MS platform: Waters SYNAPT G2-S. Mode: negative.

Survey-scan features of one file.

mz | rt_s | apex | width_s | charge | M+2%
259.028 | 157 | 5.8e2 | 16 | - | -
245.394 | 157 | 5.5e2 | 17 | - | -
609.149 | 157 | 5.3e2 | 11 | - | -
493.024 | 157 | 5.2e2 | 11 | - | -
349.151 | 157 | 3.4e2 | 4 | - | -
245.148 | 157 | 3.4e2 | 9 | - | -
812.137 | 157 | 3.0e2 | 8 | - | -
1048.170 | 157 | 2.7e2 | 15 | - | -
1029.169 | 157 | 2.1e2 | 10 | - | -
245.434 | 158 | 9.4e2 | 6 | - | -
1064.164 | 158 | 6.0e2 | 15 | - | -
741.987 | 158 | 5.7e2 | 19 | - | -
647.198 | 158 | 5.2e2 | 8 | - | -
107.050 | 158 | 3.9e2 | 9 | - | -
245.596 | 158 | 3.3e2 | 5 | - | -
968.133 | 158 | 2.6e2 | 8 | - | -
1067.150 | 158 | 2.2e2 | 13 | - | -
363.128 | 159 | 9.5e2 | 5 | - | -
245.522 | 159 | 9.3e2 | 6 | - | -
291.959 | 159 | 7.3e2 | 22 | - | -
245.345 | 159 | 6.6e2 | 12 | - | -
245.114 | 159 | 6.5e2 | 21 | - | -
268.991 | 159 | 6.4e2 | 34 | - | -
245.135 | 159 | 5.1e2 | 17 | - | -
537.095 | 159 | 4.4e2 | 21 | - | -
382.060 | 159 | 3.5e2 | 10 | - | -
645.187 | 159 | 3.3e2 | 11 | - | -
783.016 | 159 | 2.3e2 | 12 | - | -
1031.151 | 159 | 2.2e2 | 11 | - | -
461.107 | 159 | 2.1e2 | 8 | - | -
463.984 | 159 | 2.0e2 | 8 | - | -
405.213 | 160 | 1.2e3 | 7 | - | -
342.980 | 160 | 8.3e2 | 27 | - | -
381.066 | 160 | 7.4e2 | 20 | - | -
397.149 | 160 | 6.4e2 | 9 | - | -
627.086 | 160 | 5.1e2 | 11 | - | -
268.988 | 160 | 4.8e2 | 10 | - | -
984.111 | 160 | 4.1e2 | 18 | - | -
510.058 | 160 | 3.5e2 | 13 | - | -
1006.095 | 160 | 3.3e2 | 20 | - | -
